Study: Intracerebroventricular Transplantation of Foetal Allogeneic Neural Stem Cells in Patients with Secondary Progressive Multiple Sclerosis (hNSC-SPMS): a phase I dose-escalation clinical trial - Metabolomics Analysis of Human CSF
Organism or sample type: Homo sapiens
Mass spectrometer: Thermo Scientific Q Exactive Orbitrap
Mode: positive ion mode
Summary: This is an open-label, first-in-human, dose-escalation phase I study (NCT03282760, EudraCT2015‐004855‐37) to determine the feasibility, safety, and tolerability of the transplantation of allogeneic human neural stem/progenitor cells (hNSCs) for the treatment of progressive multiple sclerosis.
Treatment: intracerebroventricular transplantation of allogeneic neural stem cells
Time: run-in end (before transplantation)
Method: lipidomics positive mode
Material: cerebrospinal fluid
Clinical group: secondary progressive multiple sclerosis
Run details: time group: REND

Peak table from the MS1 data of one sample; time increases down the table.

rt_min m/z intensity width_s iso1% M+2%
0.49 473.2641 2.4e7 8 29 5
0.49 453.1668 2.4e7 5 26 6
0.49 437.1929 1.8e7 6 27 5
0.49 415.2110 1.8e7 6 26 4
0.49 867.3701 3.4e6 4 53 21
0.49 432.2377 2.9e6 5 26 4
0.49 851.3962 1.4e6 4 51 17
0.49 261.1095 7.0e5 6 14 -
0.49 281.1381 5.4e5 5 12 -
0.49 502.3159 4.4e5 6 26 -
0.49 519.1961 2.6e5 5 32 -
0.51 460.2688 7.1e5 8 - -
0.51 493.0128 4.7e5 22 26 -
0.51 575.0156 2.5e5 20 27 -
0.53 411.0098 4.8e5 25 23 -
0.55 329.0067 1.1e6 33 17 -
0.57 344.9842 5.9e5 36 10 -
0.59 262.9816 3.4e5 46 7 -
0.61 339.0540 4.4e5 9 - -
0.64 413.0728 3.4e5 6 25 19
0.68 263.0559 3.3e6 8 - -
0.68 285.0379 4.9e5 6 - -
0.68 264.0555 4.3e5 8 9 -
0.68 309.2057 4.1e5 6 16 -
0.68 265.0529 3.4e5 8 - -
0.68 323.0645 3.3e5 8 25 27
0.76 223.0634 1.5e7 8 - -
0.76 337.0744 1.2e7 6 23 14
0.76 297.0821 6.2e6 6 - -
0.76 299.0614 3.6e6 6 - -
0.76 225.0427 3.2e6 8 3 10
0.76 224.0626 1.9e6 8 8 7
0.76 283.1208 1.8e6 8 - -
0.76 341.1082 1.8e6 8 20 12
0.76 353.0484 1.7e6 5 22 22
0.76 225.0601 1.6e6 8 3 4
0.76 315.0925 1.6e6 6 - -
0.76 281.0505 1.2e6 6 - -
0.76 298.0813 1.2e6 6 - -
0.76 227.0218 1.1e6 8 - -
0.76 264.0899 9.6e5 8 - -
0.76 248.0586 9.4e5 8 - -
0.76 299.0786 9.1e5 6 11 -
0.76 332.1191 8.9e5 6 - -
0.76 285.1001 7.7e5 8 - -
0.76 250.0378 7.3e5 8 - -
0.76 322.0773 6.7e5 6 20 14
0.76 300.0604 6.7e5 6 - -
0.76 229.0012 5.8e5 8 - -
0.76 301.0580 4.8e5 6 - -
0.76 287.0793 4.6e5 8 - -
0.76 226.0419 4.0e5 8 - -
0.76 252.0171 3.8e5 8 - -
0.76 269.0688 3.7e5 8 - -
0.76 267.0896 3.6e5 8 - -
0.76 316.0919 3.1e5 6 - -
0.76 207.0316 3.0e5 9 - -
0.79 453.1668 1.0e7 9 26 5
0.79 867.3701 1.3e6 6 55 21
0.79 851.3962 6.9e5 6 56 19
0.81 473.2641 2.8e7 9 29 5
0.81 415.2109 2.2e7 8 26 4
0.81 432.2376 3.8e6 8 26 4
0.81 460.2688 1.9e6 8 28 6
0.81 502.3158 8.0e5 8 30 6
0.81 281.1380 7.1e5 8 16 -
0.81 446.2531 3.0e5 8 24 -
0.81 439.1993 2.9e5 8 10 -
0.81 397.2007 2.6e5 8 26 -
0.87 165.0509 9.2e5 76 4 14
0.91 225.1082 6.0e5 80 - -
1.11 309.2059 4.5e5 8 18 -
1.13 181.0283 4.1e5 79 - -
1.17 337.0746 8.9e6 5 22 13
1.17 315.0927 2.5e6 7 - -
1.17 332.1192 1.4e6 7 - -
1.17 353.0486 1.1e6 6 20 -
1.17 316.0921 5.0e5 7 - -
1.17 317.0894 3.6e5 6 - -
1.17 333.1186 3.2e5 6 - -
1.17 397.0832 2.8e5 6 36 24
1.19 283.1209 4.8e6 7 - -
1.19 285.1002 2.2e6 7 - -
1.19 287.0795 1.3e6 7 - -
1.19 267.0897 1.0e6 7 - -
1.19 289.0588 6.5e5 7 - -
1.19 329.1263 4.6e5 7 12 -
1.19 285.1173 4.6e5 9 - -
1.19 331.1056 3.6e5 9 - -
1.19 286.0991 2.5e5 7 - -
1.19 266.0868 2.5e5 7 - -
1.21 223.0635 4.3e7 7 - -
1.21 297.0822 4.1e7 6 22 14
1.21 389.1113 2.7e7 6 32 17
1.21 371.1008 2.3e7 6 29 17
1.21 299.0615 2.1e7 6 - -
1.21 411.0932 2.0e7 6 31 18
1.21 341.1083 1.0e7 7 23 13
1.21 281.0507 1.0e7 5 - -
1.21 225.0427 9.4e6 7 - -
1.21 209.1022 6.4e6 6 6 7
1.21 224.0625 5.7e6 7 8 6
1.21 355.0695 5.3e6 6 26 16
1.21 225.0602 4.5e6 7 4 3
1.21 322.0774 4.3e6 6 - -
1.21 300.0608 4.1e6 6 - -
1.21 427.0673 3.9e6 6 31 26
1.21 227.0219 3.2e6 7 - -
1.21 248.0587 2.8e6 7 - -
1.21 211.0815 2.8e6 6 - -
1.21 301.0581 2.6e6 6 - -
1.21 149.0448 2.6e6 5 4 7
1.21 167.0553 2.4e6 6 4 8
1.21 264.0900 2.2e6 7 - -
1.21 250.0379 2.1e6 7 - -
1.21 190.0713 1.9e6 5 - -
1.21 282.0497 1.7e6 6 7 10
1.21 229.0012 1.6e6 7 - -
1.21 151.0240 1.6e6 5 - -
1.21 191.0916 1.5e6 5 - -
1.21 283.0474 1.3e6 5 - -
1.21 226.0420 1.3e6 7 9 5
1.21 434.1692 1.3e6 6 36 18
1.21 207.0315 1.3e6 7 - -
1.21 406.1379 1.2e6 6 30 18
1.21 338.1086 1.1e6 6 21 11
1.21 252.0172 1.1e6 6 - -
1.21 192.0505 1.1e6 5 - -
1.21 169.0346 1.1e6 6 - -
1.21 283.0303 1.1e6 6 - -
1.21 269.0689 1.0e6 7 - -
1.21 251.1491 1.0e6 6 - -
1.21 323.0766 8.9e5 5 - -
1.21 227.0394 8.5e5 7 - -
1.21 284.1209 6.0e5 7 13 -
1.21 210.1018 6.0e5 6 - -
1.21 324.0738 5.8e5 5 25 -
1.21 271.0481 5.0e5 7 - -
1.21 359.1188 5.0e5 6 26 -
1.21 266.0692 4.4e5 7 - -
1.21 228.0210 4.3e5 7 - -
1.21 193.0710 3.9e5 6 - -
1.21 357.1396 3.8e5 5 19 -
1.21 420.1535 3.7e5 6 - -
1.21 302.0571 3.3e5 7 - -
1.21 213.0608 3.2e5 6 - -
1.21 249.0573 3.2e5 7 - -
1.21 229.0188 3.0e5 7 - -
1.21 471.1020 2.9e5 5 - -
1.21 251.0368 2.9e5 6 - -
1.21 150.0443 2.9e5 6 - -
1.21 265.0896 2.9e5 7 - -
1.21 433.0755 2.7e5 6 - -
1.21 393.1050 2.7e5 5 - -
1.21 416.1275 2.7e5 6 - -
1.21 168.0549 2.7e5 5 - -
1.21 174.0400 2.6e5 5 - -
1.21 343.0890 2.5e5 7 - -
1.21 375.0935 2.4e5 6 - -
1.23 408.1172 8.5e5 5 31 18
1.23 391.0904 6.5e5 9 27 15
1.23 359.0281 3.0e5 6 30 -
1.23 433.1377 2.8e5 5 29 13
1.26 355.2839 1.4e6 11 - -
1.26 395.2764 5.8e5 8 29 -
1.26 373.2944 2.6e5 9 25 -
1.32 186.0793 2.5e5 112 - -
1.36 184.0818 1.7e6 123 - -
1.38 496.3394 5.1e5 6 29 -
1.49 325.2347 6.2e5 5 - -
1.49 285.2422 2.9e5 5 - -
1.55 463.1300 6.6e7 6 42 24
1.55 445.1195 3.6e7 6 40 22
1.55 480.1567 1.7e7 6 39 25
1.55 485.1120 1.6e7 6 39 23
1.55 429.0883 4.2e6 6 35 23
1.55 501.0859 3.7e6 6 35 32
1.55 508.1881 3.5e6 7 42 21
1.55 521.1833 2.4e6 6 44 27
1.55 241.0739 1.7e6 6 - -
1.55 467.1236 1.4e6 5 27 -
1.55 494.1723 9.4e5 9 32 23
1.55 375.0940 8.2e5 9 15 -
1.55 449.1135 7.8e5 5 20 -
1.55 462.1461 5.0e5 6 - -
1.55 268.9780 3.3e5 9 - -
1.55 489.1454 3.3e5 6 37 -
1.55 489.1066 3.3e5 5 - -
1.55 507.0952 3.1e5 5 41 18
1.55 242.0728 2.6e5 5 - -
1.55 147.0657 2.4e5 9 - -
1.57 297.0822 7.4e7 7 22 14
1.57 371.1008 7.3e7 9 34 18
1.57 223.0634 6.3e7 7 2 10
1.57 299.0615 3.3e7 9 - -
1.57 281.0506 1.8e7 6 - -
1.57 341.1084 1.6e7 10 22 14
1.57 355.0695 1.4e7 9 26 16
1.57 209.1022 1.3e7 9 5 7
1.57 225.0427 1.2e7 9 3 11
1.57 224.0624 7.9e6 7 9 7
1.57 322.0774 6.6e6 9 - -
1.57 283.1209 6.1e6 10 - -
1.57 300.0607 6.1e6 9 - -
1.57 149.0448 5.2e6 7 5 7
1.57 167.0553 4.9e6 7 4 7
1.57 301.0580 4.4e6 9 - -
1.57 211.0815 4.2e6 9 6 7
1.57 227.0219 4.0e6 9 - -
1.57 191.0916 3.7e6 7 8 5
1.57 248.0587 3.4e6 9 - -
1.57 190.0713 3.3e6 7 5 8
1.57 282.0496 3.0e6 6 8 10
1.57 264.0900 2.4e6 9 - -
1.57 285.1002 2.4e6 10 - -
1.57 251.1491 2.3e6 10 6 6
1.57 250.0379 2.2e6 7 - -
1.57 151.0240 2.2e6 7 3 7
1.57 415.1269 2.1e6 11 30 -
1.57 283.0474 2.1e6 7 15 5
1.57 229.0012 2.1e6 7 - -
1.57 207.0315 1.9e6 7 3 10
1.57 226.0420 1.7e6 9 7 6
1.57 169.0346 1.7e6 9 - -
1.57 283.0303 1.6e6 9 - -
1.57 338.1086 1.5e6 9 26 13
1.57 192.0505 1.5e6 7 4 6
1.57 287.0795 1.5e6 9 - -
1.57 323.0766 1.3e6 7 - -
1.57 252.0172 1.2e6 6 - -
1.57 269.0689 1.2e6 9 - -
1.57 210.1017 1.2e6 9 14 6
1.57 267.0896 1.0e6 10 - -
1.57 359.1189 9.0e5 9 21 13
1.57 324.0738 8.8e5 7 21 -
1.57 193.0710 7.7e5 7 - -
1.57 357.1396 7.6e5 7 28 17
1.57 289.0588 7.3e5 9 - -
1.57 285.1174 6.9e5 9 - -
1.57 284.1208 6.8e5 10 11 -
1.57 271.0481 6.4e5 9 - -
1.57 150.0443 5.5e5 6 - -
1.57 266.9974 5.3e5 6 - -
1.57 302.0569 5.2e5 9 - -
1.57 227.1126 5.1e5 9 - -
1.57 352.3206 5.1e5 7 - -
1.57 168.0549 5.0e5 7 - -
1.57 228.0210 4.8e5 9 10 -
1.57 266.0691 4.8e5 9 - -
1.57 213.0607 4.6e5 6 - -
1.57 343.0892 4.4e5 9 - -
1.57 249.0573 4.2e5 7 - -
1.57 179.8773 3.8e5 7 - -
1.57 265.0890 3.7e5 6 - -
1.57 229.0189 3.6e5 7 - -
1.57 373.0795 3.3e5 11 - -
1.57 285.0095 3.3e5 7 - -
1.57 251.0368 3.3e5 6 - -
1.57 250.0555 3.3e5 6 - -
1.57 230.0005 3.2e5 6 - -
1.57 267.0342 3.2e5 7 - -
1.57 174.0400 3.2e5 7 - -
1.57 192.0911 3.1e5 6 - -
1.57 331.1055 3.1e5 12 18 -
1.57 212.0807 2.8e5 10 - -
1.57 284.0290 2.8e5 9 - -
1.57 171.0138 2.6e5 9 - -
1.57 208.0312 2.5e5 9 - -
1.57 266.0867 2.4e5 9 - -
1.59 389.1113 2.7e7 9 31 17
1.59 411.0932 1.1e7 9 31 18
1.59 406.1379 1.4e6 7 31 18
1.59 434.1693 1.0e6 9 30 18
1.59 253.1284 8.2e5 11 10 11
1.59 471.1020 3.6e5 7 39 30
1.59 393.1047 3.4e5 6 - -
1.59 329.1262 3.3e5 16 17 -
1.59 286.0995 3.0e5 10 - -
1.59 287.0966 2.8e5 9 - -
1.61 280.2633 6.3e5 7 18 -
1.61 420.1535 3.5e5 9 33 21
1.61 357.2997 3.3e5 15 28 -
1.61 520.3396 2.5e5 6 - -
1.63 355.2839 1.5e6 15 25 -
1.63 408.1173 1.1e6 7 30 16
1.63 391.0905 8.1e5 7 31 19
1.63 403.1270 6.1e5 5 35 21
1.63 395.2764 5.3e5 7 25 -
1.63 237.0791 5.1e5 6 - -
1.63 433.1378 4.7e5 7 28 -
1.63 359.0282 4.0e5 11 30 -
1.63 373.2943 3.1e5 14 30 -
1.63 425.1090 2.5e5 5 37 -
1.74 630.1722 2.4e5 5 51 35
1.78 496.3395 6.4e5 6 27 -
1.78 354.3361 3.3e5 6 - -
1.78 412.3893 2.4e5 5 - -
1.80 654.3308 1.0e6 5 38 -
1.80 637.3040 7.9e5 5 36 -
1.80 353.2664 3.6e5 6 - -
1.80 695.3570 3.4e5 5 - -
1.80 313.2731 2.6e5 10 19 -
1.82 282.2788 3.3e6 5 18 -
1.84 371.1008 1.2e8 10 36 18
1.84 554.1753 8.4e7 5 51 34
1.84 537.1488 1.8e7 5 48 30
1.84 595.2016 9.1e6 5 53 31
1.84 519.1384 7.5e6 5 48 -
1.84 559.1308 6.9e6 5 48 30
1.84 357.0659 2.9e6 14 - -
1.84 582.2065 2.5e6 5 51 33
1.84 575.1045 2.3e6 5 47 38
1.84 315.0926 1.8e6 5 17 14
1.84 375.0939 1.2e6 10 23 -
1.84 522.1360 8.4e5 5 35 -
1.84 503.1070 7.6e5 5 - -
1.84 568.1911 7.6e5 5 50 28
1.84 504.1075 4.2e5 5 53 -
1.86 618.1005 5.3e5 5 55 32
1.88 325.2348 5.5e5 5 - -
1.88 285.2419 3.6e5 6 - -
1.90 463.1301 7.7e7 9 43 25
1.90 297.0822 6.6e7 7 21 14
1.90 223.0634 5.5e7 10 3 10
1.90 299.0615 2.6e7 7 - -
1.90 485.1121 1.5e7 9 38 23
1.90 281.0505 1.4e7 7 - -
1.90 341.1084 1.4e7 7 22 13
1.90 209.1022 1.1e7 7 7 6
1.90 225.0427 8.9e6 10 3 9
1.90 224.0628 6.7e6 11 8 7
1.90 283.1209 6.2e6 12 - -
1.90 322.0774 4.8e6 7 - -
1.90 300.0606 4.7e6 7 - -
1.90 149.0447 4.1e6 7 5 6
1.90 167.0553 3.9e6 7 3 7
1.90 301.0580 3.4e6 7 - -
1.90 508.1883 3.3e6 7 37 25
1.90 191.0916 3.0e6 7 7 5
1.90 501.0860 2.9e6 9 40 28
1.90 282.0497 2.8e6 6 8 9
1.90 227.0219 2.7e6 11 - -
1.90 211.0815 2.7e6 7 4 6
1.90 248.0586 2.6e6 6 - -
1.90 251.1491 2.6e6 7 8 7
1.90 521.1833 2.5e6 7 45 29
1.90 190.0713 2.4e6 7 5 7
1.90 241.0739 2.2e6 11 - -
1.90 285.1002 2.1e6 11 - -
1.90 207.0321 2.0e6 7 5 8
1.90 283.0473 1.8e6 7 - -
1.90 264.0899 1.7e6 11 - -
1.90 467.1239 1.7e6 9 20 -
1.90 250.0379 1.6e6 6 - -
1.90 229.0013 1.5e6 7 - -
1.90 338.1086 1.4e6 9 17 14
1.90 151.0240 1.4e6 6 - -
1.90 283.0302 1.3e6 7 - -
1.90 287.0794 1.2e6 10 - -
1.90 226.0419 1.1e6 10 11 -
1.90 169.0346 1.1e6 7 - -
1.90 210.1017 1.0e6 7 - -
1.90 192.0505 8.8e5 6 - -
1.90 357.1397 8.7e5 9 18 13
1.90 267.0896 8.2e5 11 - -
1.90 252.0172 7.9e5 6 - -
1.90 284.1208 7.8e5 11 11 -
1.90 359.1191 6.9e5 10 23 13
1.90 269.0689 6.6e5 12 - -
1.90 285.1173 6.4e5 12 - -
1.90 289.0586 5.7e5 11 - -
1.90 324.0740 5.6e5 7 26 -
1.90 266.9979 5.5e5 11 - -
1.90 193.0710 4.9e5 7 - -
1.90 168.0548 4.3e5 6 - -
1.90 301.0761 4.3e5 7 - -
1.90 150.0443 4.3e5 6 - -
1.90 302.0573 4.2e5 7 - -
1.90 336.3258 3.9e5 15 22 -
1.90 147.0657 3.9e5 14 - -
1.90 268.9780 3.7e5 11 - -
1.90 242.0727 3.4e5 6 - -
1.90 179.8773 3.3e5 7 - -
1.90 343.0890 3.3e5 9 - -
1.90 228.0211 3.2e5 11 - -
1.90 229.0188 2.8e5 11 - -
1.90 266.0691 2.8e5 10 - -
1.90 285.0094 2.8e5 11 - -
1.90 213.0608 2.7e5 7 - -
1.90 286.0996 2.6e5 10 - -
1.90 249.0575 2.6e5 10 - -
1.90 284.0290 2.6e5 6 - -
1.90 267.0342 2.5e5 9 - -
1.92 445.1195 4.6e7 7 40 23
1.92 429.0884 5.5e6 10 35 22
1.92 494.1723 3.1e6 6 38 22
1.92 477.1460 1.0e6 5 34 21
1.92 323.0766 9.1e5 7 - -
1.92 449.1141 8.2e5 7 28 -
1.92 462.1463 5.7e5 7 - -
